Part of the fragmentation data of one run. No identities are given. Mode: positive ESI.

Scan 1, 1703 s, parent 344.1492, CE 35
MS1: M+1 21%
```
145.048 -> 7
177.067 -> 100
```

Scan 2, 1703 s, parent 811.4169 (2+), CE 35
```
665.852 -> 8
666.564 -> 6
680.056 -> 48
681.002 -> 11
722.644 -> 13
727.693 -> 5
736.579 -> 100
737.523 -> 20
787.856 -> 11
788.599 -> 11
793.148 -> 7
794.037 -> 5
802.029 -> 5
1065.512 -> 8
1164.539 -> 18
1165.589 -> 9
1221.554 -> 7
1222.578 -> 4
```

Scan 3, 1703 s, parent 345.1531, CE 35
```
145.005 -> 7
146.115 -> 5
177.089 -> 100
178.071 -> 77
```

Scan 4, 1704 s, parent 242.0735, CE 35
```
81.080 -> 22
133.973 -> 16
156.149 -> 14
168.194 -> 18
188.166 -> 12
196.185 -> 37
198.068 -> 12
201.116 -> 69
204.145 -> 15
205.937 -> 26
212.240 -> 18
215.104 -> 12
220.847 -> 40
224.206 -> 100
225.091 -> 11
227.059 -> 14
233.120 -> 53
236.755 -> 13
```

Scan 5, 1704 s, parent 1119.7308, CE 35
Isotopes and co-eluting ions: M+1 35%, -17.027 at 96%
```
450.869 -> 11
544.008 -> 17
603.887 -> 63
707.254 -> 20
721.459 -> 22
746.250 -> 24
1043.745 -> 8
1098.257 -> 29
1102.552 -> 100
1104.002 -> 55
1104.745 -> 14
```

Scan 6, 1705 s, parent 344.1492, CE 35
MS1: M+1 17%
```
145.097 -> 7
177.039 -> 100
```

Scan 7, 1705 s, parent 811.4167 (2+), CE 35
```
666.105 -> 14
680.090 -> 52
681.010 -> 10
722.349 -> 6
723.084 -> 9
727.640 -> 5
736.602 -> 100
737.486 -> 17
787.857 -> 13
788.561 -> 10
793.333 -> 5
794.120 -> 4
802.208 -> 4
1065.474 -> 7
1164.554 -> 15
1165.552 -> 11
1221.537 -> 6
1222.624 -> 4
```

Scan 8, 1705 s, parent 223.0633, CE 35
```
207.052 -> 100
208.980 -> 7
```

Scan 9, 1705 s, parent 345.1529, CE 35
```
145.042 -> 7
146.034 -> 5
177.041 -> 100
178.035 -> 76
```

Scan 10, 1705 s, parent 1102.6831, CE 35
```
339.313 -> 10
485.322 -> 33
486.200 -> 13
487.283 -> 8
607.254 -> 13
647.390 -> 23
648.382 -> 19
665.263 -> 87
666.289 -> 100
892.326 -> 12
893.407 -> 11
971.324 -> 11
989.467 -> 12
1043.406 -> 11
1044.565 -> 19
1076.802 -> 9
1083.885 -> 14
1084.642 -> 42
```

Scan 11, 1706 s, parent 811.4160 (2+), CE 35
```
666.149 -> 14
680.129 -> 49
681.088 -> 7
722.618 -> 12
727.802 -> 5
736.613 -> 100
737.548 -> 22
788.058 -> 18
789.037 -> 6
793.227 -> 7
794.044 -> 5
801.777 -> 7
1065.580 -> 7
1066.566 -> 5
1164.549 -> 16
1165.624 -> 12
1221.575 -> 6
1222.654 -> 6
```

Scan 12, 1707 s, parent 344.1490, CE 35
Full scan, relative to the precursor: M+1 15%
```
145.011 -> 7
177.034 -> 100
```

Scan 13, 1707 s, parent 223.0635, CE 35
```
207.074 -> 100
209.043 -> 7
```

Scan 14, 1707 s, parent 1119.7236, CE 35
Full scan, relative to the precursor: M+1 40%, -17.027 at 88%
```
543.816 -> 24
644.121 -> 21
720.776 -> 19
804.995 -> 22
843.686 -> 21
895.968 -> 20
1061.785 -> 67
1095.535 -> 100
```

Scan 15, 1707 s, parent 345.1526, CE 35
```
145.078 -> 6
146.083 -> 5
177.057 -> 100
178.038 -> 89
```

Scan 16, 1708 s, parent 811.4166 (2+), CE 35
```
666.142 -> 11
680.114 -> 47
681.003 -> 10
722.664 -> 12
736.577 -> 100
737.503 -> 18
787.908 -> 11
788.575 -> 12
793.218 -> 9
794.062 -> 4
801.722 -> 6
994.455 -> 4
1065.503 -> 7
1066.495 -> 4
1164.534 -> 18
1165.549 -> 11
1221.518 -> 6
1222.507 -> 4
```

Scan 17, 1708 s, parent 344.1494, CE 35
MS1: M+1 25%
```
145.125 -> 7
177.026 -> 100
```

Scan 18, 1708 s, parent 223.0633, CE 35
```
207.059 -> 100
209.004 -> 8
```

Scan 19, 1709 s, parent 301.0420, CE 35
```
119.059 -> 3
137.094 -> 38
145.144 -> 2
146.982 -> 19
179.040 -> 35
210.786 -> 100
236.145 -> 3
236.874 -> 29
242.978 -> 6
255.110 -> 5
259.904 -> 9
273.167 -> 5
278.009 -> 3
280.133 -> 2
282.715 -> 7
283.350 -> 4
285.109 -> 10
291.810 -> 5
```

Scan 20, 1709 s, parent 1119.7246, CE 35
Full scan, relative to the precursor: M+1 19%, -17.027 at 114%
```
795.661 -> 11
816.307 -> 30
1054.984 -> 24
1092.086 -> 24
1100.365 -> 100
```

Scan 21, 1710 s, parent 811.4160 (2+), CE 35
```
666.068 -> 14
679.808 -> 24
680.468 -> 30
722.610 -> 16
727.805 -> 5
736.576 -> 100
737.483 -> 20
787.828 -> 9
788.565 -> 15
793.177 -> 8
793.942 -> 4
801.688 -> 7
1065.477 -> 8
1066.393 -> 4
1164.582 -> 18
1165.573 -> 13
1221.562 -> 6
1222.529 -> 4
```

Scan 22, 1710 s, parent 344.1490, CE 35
```
145.100 -> 7
177.060 -> 100
```

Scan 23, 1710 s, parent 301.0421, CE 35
```
137.042 -> 38
146.964 -> 10
179.001 -> 18
183.193 -> 4
184.941 -> 5
202.952 -> 4
210.194 -> 11
210.886 -> 100
227.038 -> 3
236.859 -> 17
243.162 -> 19
254.771 -> 10
256.324 -> 11
259.735 -> 28
269.221 -> 3
277.853 -> 3
283.094 -> 15
285.044 -> 6
```

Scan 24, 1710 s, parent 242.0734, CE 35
```
168.072 -> 21
184.982 -> 8
195.241 -> 10
198.160 -> 19
199.070 -> 42
200.073 -> 7
201.014 -> 52
203.194 -> 15
204.060 -> 42
205.217 -> 14
206.069 -> 15
207.228 -> 17
211.110 -> 16
211.967 -> 12
220.841 -> 69
224.175 -> 100
230.264 -> 15
238.876 -> 10
```

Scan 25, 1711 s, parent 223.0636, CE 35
```
207.045 -> 100
209.002 -> 7
```

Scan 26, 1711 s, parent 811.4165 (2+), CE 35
```
665.905 -> 11
666.704 -> 4
679.851 -> 27
680.515 -> 24
722.677 -> 10
736.574 -> 100
737.386 -> 16
738.003 -> 4
788.120 -> 15
793.117 -> 6
794.083 -> 5
801.806 -> 6
994.477 -> 4
1065.427 -> 5
1066.528 -> 5
1164.521 -> 15
1165.498 -> 10
1221.541 -> 6
```

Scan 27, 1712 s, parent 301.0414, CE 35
```
137.004 -> 38
147.090 -> 17
163.057 -> 6
179.089 -> 10
183.085 -> 6
185.197 -> 8
210.953 -> 100
227.054 -> 13
236.740 -> 33
239.137 -> 9
243.122 -> 24
255.023 -> 14
257.099 -> 9
259.260 -> 10
259.974 -> 34
283.057 -> 27
285.061 -> 30
287.224 -> 12
```

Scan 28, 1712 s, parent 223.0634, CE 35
```
207.021 -> 100
209.046 -> 7
```

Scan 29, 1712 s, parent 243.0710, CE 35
```
132.927 -> 4
149.191 -> 4
169.979 -> 4
180.911 -> 4
186.233 -> 4
187.069 -> 7
189.091 -> 8
197.170 -> 6
199.093 -> 11
200.921 -> 16
201.940 -> 33
205.102 -> 6
207.047 -> 6
225.139 -> 100
225.984 -> 14
226.998 -> 5
232.914 -> 4
234.290 -> 12
```

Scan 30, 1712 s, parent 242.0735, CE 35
```
116.061 -> 15
158.133 -> 28
159.923 -> 13
167.984 -> 22
169.068 -> 21
171.977 -> 10
177.923 -> 9
181.068 -> 10
185.214 -> 36
204.169 -> 9
206.014 -> 61
214.016 -> 45
221.053 -> 15
224.039 -> 100
225.179 -> 15
227.115 -> 17
233.017 -> 31
233.869 -> 21
```

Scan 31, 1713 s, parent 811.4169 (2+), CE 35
```
665.821 -> 12
666.523 -> 16
680.097 -> 86
681.003 -> 18
722.684 -> 17
727.907 -> 8
736.329 -> 92
737.061 -> 100
788.121 -> 26
788.864 -> 11
793.349 -> 12
794.265 -> 8
801.663 -> 12
1065.506 -> 11
1164.552 -> 27
1165.520 -> 19
1221.597 -> 13
1222.585 -> 10
```

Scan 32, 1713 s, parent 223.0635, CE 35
```
207.024 -> 100
208.948 -> 8
```

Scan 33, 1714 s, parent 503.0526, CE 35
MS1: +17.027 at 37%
```
209.173 -> 4
235.082 -> 3
305.007 -> 5
323.050 -> 9
412.945 -> 100
413.966 -> 6
471.062 -> 2
485.101 -> 3
486.271 -> 5
486.973 -> 13
487.921 -> 2
```

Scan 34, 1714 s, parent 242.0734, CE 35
```
135.105 -> 13
168.994 -> 17
176.002 -> 9
178.222 -> 13
185.112 -> 15
196.849 -> 9
198.016 -> 34
199.126 -> 15
201.089 -> 100
204.101 -> 31
204.799 -> 32
206.085 -> 35
211.112 -> 11
213.884 -> 9
221.184 -> 16
224.213 -> 27
225.042 -> 27
229.796 -> 18
```

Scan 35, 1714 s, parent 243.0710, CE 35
```
105.028 -> 8
132.962 -> 8
153.105 -> 7
158.184 -> 8
183.074 -> 18
185.172 -> 6
187.225 -> 8
196.845 -> 8
198.991 -> 16
201.169 -> 21
202.125 -> 42
213.247 -> 8
214.762 -> 6
221.027 -> 17
222.184 -> 31
224.993 -> 100
229.005 -> 7
235.753 -> 10
```

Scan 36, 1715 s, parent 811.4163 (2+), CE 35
```
666.121 -> 16
680.081 -> 52
680.978 -> 10
722.360 -> 9
723.088 -> 9
736.598 -> 100
737.513 -> 21
787.855 -> 12
788.740 -> 15
793.221 -> 5
794.113 -> 4
802.082 -> 6
1065.508 -> 8
1066.542 -> 5
1164.529 -> 19
1165.515 -> 10
1221.653 -> 7
1222.617 -> 4
```

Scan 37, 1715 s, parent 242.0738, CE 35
```
84.055 -> 14
158.156 -> 16
168.143 -> 15
195.065 -> 22
196.037 -> 26
198.111 -> 50
199.144 -> 12
200.968 -> 100
204.051 -> 19
205.990 -> 23
213.934 -> 97
221.232 -> 25
223.229 -> 21
224.276 -> 93
233.055 -> 37
233.755 -> 23
237.807 -> 10
239.824 -> 16
```

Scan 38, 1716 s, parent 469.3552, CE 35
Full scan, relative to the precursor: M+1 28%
```
321.129 -> 8
353.068 -> 7
355.091 -> 10
377.088 -> 12
383.280 -> 7
395.189 -> 6
407.344 -> 12
408.892 -> 6
412.939 -> 38
423.269 -> 7
424.079 -> 11
425.003 -> 39
425.941 -> 21
433.137 -> 17
435.743 -> 7
451.117 -> 64
452.931 -> 100
454.052 -> 49
```

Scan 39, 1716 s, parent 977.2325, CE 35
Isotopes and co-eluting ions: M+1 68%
```
287.346 -> 28
298.227 -> 45
443.999 -> 19
472.415 -> 18
515.231 -> 19
699.295 -> 46
727.987 -> 28
746.395 -> 61
770.025 -> 55
791.929 -> 22
794.843 -> 37
814.595 -> 27
845.254 -> 59
855.068 -> 70
874.751 -> 36
938.246 -> 76
943.770 -> 75
954.321 -> 100
```

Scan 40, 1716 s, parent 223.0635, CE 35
```
207.083 -> 100
209.016 -> 7
```

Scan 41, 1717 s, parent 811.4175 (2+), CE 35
```
665.792 -> 7
666.560 -> 9
680.059 -> 48
681.018 -> 10
722.679 -> 13
727.714 -> 4
736.584 -> 100
737.500 -> 18
788.131 -> 19
788.996 -> 5
793.188 -> 6
801.737 -> 6
994.457 -> 4
1065.511 -> 8
1164.591 -> 16
1165.543 -> 10
1221.606 -> 7
1222.646 -> 6
```

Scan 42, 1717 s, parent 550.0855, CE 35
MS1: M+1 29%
```
219.187 -> 16
348.148 -> 41
349.031 -> 4
388.891 -> 9
412.969 -> 70
420.986 -> 3
444.076 -> 7
453.023 -> 4
478.043 -> 41
504.907 -> 3
517.918 -> 100
```

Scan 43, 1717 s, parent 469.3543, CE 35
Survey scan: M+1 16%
```
337.299 -> 16
353.090 -> 16
355.057 -> 38
377.085 -> 15
382.841 -> 20
395.089 -> 21
412.973 -> 35
423.032 -> 51
424.201 -> 23
424.928 -> 75
426.242 -> 37
428.740 -> 16
433.246 -> 25
450.993 -> 87
452.311 -> 32
452.958 -> 100
453.937 -> 41
461.136 -> 32
```

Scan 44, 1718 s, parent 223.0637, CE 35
```
207.022 -> 100
209.088 -> 8
```

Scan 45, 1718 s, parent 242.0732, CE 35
```
113.116 -> 15
123.151 -> 9
129.854 -> 21
167.094 -> 27
178.090 -> 43
184.122 -> 14
184.969 -> 13
196.196 -> 14
198.099 -> 49
199.206 -> 10
200.979 -> 100
204.183 -> 31
214.106 -> 30
218.958 -> 30
221.011 -> 99
225.224 -> 18
226.226 -> 14
230.132 -> 16
```

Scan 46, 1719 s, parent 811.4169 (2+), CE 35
```
665.819 -> 7
666.458 -> 7
679.857 -> 28
680.530 -> 26
722.424 -> 7
723.116 -> 8
736.594 -> 100
737.497 -> 20
787.838 -> 10
788.588 -> 11
793.255 -> 7
794.066 -> 4
801.767 -> 6
1065.521 -> 6
1164.549 -> 17
1165.532 -> 10
1221.539 -> 6
1222.631 -> 5
```

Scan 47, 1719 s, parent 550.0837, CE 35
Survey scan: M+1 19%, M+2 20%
```
202.088 -> 3
219.142 -> 17
348.128 -> 46
349.067 -> 3
389.011 -> 8
413.007 -> 69
420.867 -> 5
444.087 -> 9
452.996 -> 5
477.990 -> 39
517.945 -> 100
```

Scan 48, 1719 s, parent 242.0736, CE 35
```
88.033 -> 8
127.169 -> 5
156.935 -> 32
168.111 -> 34
172.219 -> 6
184.066 -> 4
185.231 -> 13
194.230 -> 18
201.131 -> 100
204.022 -> 47
214.038 -> 59
217.846 -> 10
219.041 -> 20
222.899 -> 44
224.154 -> 51
227.073 -> 14
232.840 -> 33
238.778 -> 8
```

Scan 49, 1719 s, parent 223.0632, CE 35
```
207.072 -> 100
208.938 -> 7
```

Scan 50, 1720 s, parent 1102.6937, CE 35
```
339.313 -> 10
485.271 -> 22
486.228 -> 23
607.322 -> 12
608.285 -> 9
647.341 -> 29
648.390 -> 35
665.287 -> 87
666.304 -> 100
891.746 -> 8
892.449 -> 12
893.421 -> 14
970.983 -> 11
1043.502 -> 8
1044.570 -> 29
1076.942 -> 9
1083.531 -> 10
1084.532 -> 41
```

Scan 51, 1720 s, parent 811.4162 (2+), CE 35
```
666.066 -> 20
680.111 -> 66
680.919 -> 13
722.649 -> 14
728.120 -> 6
736.312 -> 79
737.064 -> 100
788.114 -> 25
789.084 -> 6
793.176 -> 13
801.709 -> 6
994.395 -> 6
1065.427 -> 12
1066.520 -> 6
1164.542 -> 22
1165.474 -> 13
1221.565 -> 9
1222.586 -> 6
```

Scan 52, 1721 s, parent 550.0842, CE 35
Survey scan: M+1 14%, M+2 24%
```
201.995 -> 3
219.137 -> 17
348.087 -> 46
348.975 -> 4
388.889 -> 9
413.053 -> 67
420.876 -> 3
444.055 -> 7
453.048 -> 5
477.889 -> 42
517.888 -> 100
```

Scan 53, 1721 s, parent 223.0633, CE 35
```
207.082 -> 100
208.995 -> 7
```

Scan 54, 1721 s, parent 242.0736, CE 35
```
116.001 -> 29
119.055 -> 36
144.055 -> 32
156.961 -> 47
172.225 -> 52
183.016 -> 44
192.180 -> 28
193.045 -> 33
199.108 -> 24
201.010 -> 86
201.895 -> 23
204.064 -> 32
206.112 -> 35
214.186 -> 58
221.103 -> 26
223.107 -> 64
224.210 -> 100
225.262 -> 37
```

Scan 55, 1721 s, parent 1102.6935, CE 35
```
339.220 -> 9
485.223 -> 11
486.214 -> 19
487.190 -> 7
504.205 -> 5
607.267 -> 7
608.350 -> 12
647.298 -> 21
648.289 -> 30
665.252 -> 77
666.338 -> 100
892.431 -> 6
893.372 -> 11
971.563 -> 10
989.334 -> 11
1020.057 -> 7
1044.519 -> 19
1084.501 -> 53
```

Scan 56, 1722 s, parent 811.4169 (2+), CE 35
```
666.106 -> 15
680.112 -> 49
681.070 -> 8
722.663 -> 14
727.784 -> 7
736.581 -> 100
737.481 -> 20
787.859 -> 12
788.584 -> 13
793.094 -> 6
794.058 -> 6
801.800 -> 6
994.502 -> 4
1065.581 -> 7
1066.533 -> 5
1164.535 -> 17
1165.554 -> 9
1221.615 -> 7
```

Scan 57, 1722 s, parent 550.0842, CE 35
```
202.100 -> 2
219.082 -> 15
348.155 -> 44
349.034 -> 4
388.949 -> 9
413.006 -> 66
420.931 -> 4
443.985 -> 9
453.064 -> 4
477.942 -> 40
517.934 -> 100
```

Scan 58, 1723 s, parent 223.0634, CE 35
```
207.020 -> 100
208.977 -> 7
```

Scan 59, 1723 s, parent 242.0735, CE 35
```
98.099 -> 6
157.034 -> 11
166.107 -> 15
171.140 -> 15
177.918 -> 7
186.154 -> 21
201.067 -> 15
203.999 -> 44
210.012 -> 9
212.129 -> 25
213.998 -> 14
214.967 -> 6
219.159 -> 7
221.051 -> 23
224.112 -> 100
225.175 -> 6
229.783 -> 19
230.740 -> 20
```

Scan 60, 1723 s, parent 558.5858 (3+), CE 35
```
456.250 -> 10
462.347 -> 76
463.137 -> 3
465.875 -> 12
471.698 -> 100
497.008 -> 3
497.826 -> 2
503.353 -> 19
509.485 -> 9
537.153 -> 3
543.864 -> 4
546.246 -> 6
547.005 -> 25
583.378 -> 4
680.381 -> 3
692.761 -> 2
698.077 -> 3
706.979 -> 4
```

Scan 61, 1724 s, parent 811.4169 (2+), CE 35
```
665.769 -> 9
666.430 -> 13
680.092 -> 83
681.044 -> 18
722.639 -> 26
728.145 -> 9
736.278 -> 100
736.900 -> 77
737.513 -> 36
788.124 -> 36
788.922 -> 6
793.245 -> 9
794.106 -> 10
801.704 -> 13
1065.536 -> 9
1164.552 -> 24
1165.564 -> 21
1221.553 -> 11
```

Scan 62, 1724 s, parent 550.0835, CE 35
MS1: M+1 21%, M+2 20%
```
219.137 -> 16
314.993 -> 2
348.159 -> 48
348.911 -> 3
389.027 -> 7
413.053 -> 67
420.897 -> 4
443.967 -> 9
453.062 -> 4
477.936 -> 40
517.936 -> 100
```

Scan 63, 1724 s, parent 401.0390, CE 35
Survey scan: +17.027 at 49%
```
193.189 -> 8
273.172 -> 14
279.977 -> 5
311.084 -> 10
312.148 -> 6
312.930 -> 6
337.285 -> 5
355.227 -> 27
356.208 -> 5
357.264 -> 8
358.767 -> 5
360.179 -> 10
364.033 -> 6
372.220 -> 6
382.258 -> 14
383.268 -> 35
385.088 -> 100
386.011 -> 36
```

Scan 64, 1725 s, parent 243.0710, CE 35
```
101.992 -> 9
130.056 -> 11
146.920 -> 9
176.890 -> 7
185.045 -> 9
186.062 -> 6
189.105 -> 9
200.033 -> 9
200.928 -> 8
201.915 -> 26
205.075 -> 5
215.112 -> 16
218.797 -> 6
224.162 -> 26
225.159 -> 100
226.074 -> 5
234.015 -> 16
234.777 -> 11
```

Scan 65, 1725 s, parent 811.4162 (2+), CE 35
```
665.846 -> 8
666.634 -> 4
680.116 -> 46
681.049 -> 10
722.597 -> 12
736.606 -> 100
737.519 -> 13
788.103 -> 19
789.086 -> 4
793.205 -> 9
801.786 -> 6
994.483 -> 4
1065.515 -> 8
1066.448 -> 5
1164.580 -> 18
1165.542 -> 8
1221.608 -> 8
1222.653 -> 5
```

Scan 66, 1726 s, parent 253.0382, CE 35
```
99.095 -> 17
113.127 -> 14
115.120 -> 49
127.048 -> 24
129.113 -> 23
130.994 -> 12
133.046 -> 100
145.118 -> 39
151.109 -> 12
160.909 -> 14
179.168 -> 11
197.120 -> 17
207.043 -> 23
208.145 -> 13
211.997 -> 29
235.112 -> 49
236.952 -> 33
243.962 -> 9
```

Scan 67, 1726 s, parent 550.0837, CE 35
```
179.184 -> 2
219.172 -> 14
348.125 -> 40
349.030 -> 3
388.897 -> 8
413.021 -> 66
420.846 -> 4
443.887 -> 7
452.969 -> 4
478.008 -> 38
517.928 -> 100
```

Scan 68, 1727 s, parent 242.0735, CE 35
```
130.093 -> 9
144.909 -> 13
149.156 -> 10
157.181 -> 23
158.127 -> 14
163.981 -> 15
185.211 -> 13
198.149 -> 10
201.189 -> 14
204.026 -> 31
211.947 -> 12
213.048 -> 20
214.068 -> 32
219.170 -> 12
221.022 -> 38
222.051 -> 14
225.201 -> 100
230.116 -> 31
```

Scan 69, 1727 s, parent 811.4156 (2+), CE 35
```
665.865 -> 9
666.552 -> 6
679.784 -> 24
680.533 -> 28
722.634 -> 9
736.562 -> 100
737.458 -> 17
787.838 -> 10
788.612 -> 12
793.624 -> 7
801.843 -> 6
994.493 -> 4
1065.446 -> 8
1066.521 -> 5
1164.554 -> 16
1165.552 -> 9
1221.558 -> 6
1222.518 -> 6
```

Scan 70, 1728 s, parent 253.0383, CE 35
```
99.132 -> 7
113.104 -> 5
115.121 -> 24
127.026 -> 8
129.108 -> 10
133.047 -> 50
145.159 -> 12
151.020 -> 3
155.063 -> 5
161.032 -> 5
162.888 -> 100
179.002 -> 5
206.967 -> 7
208.152 -> 3
211.110 -> 3
212.080 -> 7
235.156 -> 8
236.975 -> 11
```

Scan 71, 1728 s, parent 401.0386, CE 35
```
196.937 -> 4
228.275 -> 6
281.797 -> 6
283.295 -> 3
311.126 -> 4
312.845 -> 6
325.153 -> 4
341.020 -> 5
345.902 -> 5
354.354 -> 5
355.229 -> 14
356.850 -> 9
358.334 -> 11
382.398 -> 13
383.171 -> 18
384.949 -> 100
386.303 -> 17
394.721 -> 9
```

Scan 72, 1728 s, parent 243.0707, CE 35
```
109.964 -> 8
116.096 -> 7
119.099 -> 5
157.088 -> 14
171.162 -> 8
187.114 -> 10
199.179 -> 17
199.986 -> 15
201.093 -> 28
202.029 -> 28
203.229 -> 7
213.006 -> 17
215.022 -> 36
221.103 -> 9
222.254 -> 16
225.147 -> 100
230.937 -> 11
234.746 -> 62
```

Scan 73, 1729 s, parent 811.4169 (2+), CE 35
```
665.783 -> 6
666.565 -> 6
680.067 -> 45
681.053 -> 10
722.690 -> 11
727.810 -> 5
736.581 -> 100
737.483 -> 18
788.125 -> 16
788.955 -> 5
793.219 -> 8
794.047 -> 4
801.970 -> 5
1065.452 -> 6
1164.527 -> 15
1165.578 -> 10
1221.534 -> 5
1222.527 -> 4
```

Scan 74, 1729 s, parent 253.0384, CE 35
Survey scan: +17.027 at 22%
```
97.089 -> 24
99.118 -> 5
113.052 -> 5
115.037 -> 23
129.108 -> 9
132.967 -> 47
145.112 -> 13
155.128 -> 4
161.007 -> 10
162.905 -> 100
178.989 -> 8
197.177 -> 5
206.963 -> 8
210.907 -> 4
211.982 -> 8
235.052 -> 15
237.014 -> 9
244.142 -> 4
```

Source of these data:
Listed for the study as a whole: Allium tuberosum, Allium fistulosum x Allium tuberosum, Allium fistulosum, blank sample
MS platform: LTQ-FT (Thermo Fisher Scientific)
This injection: tissue: leaf; organism: Allium fistulosum; cultivar: Nissatonegi
Dataset: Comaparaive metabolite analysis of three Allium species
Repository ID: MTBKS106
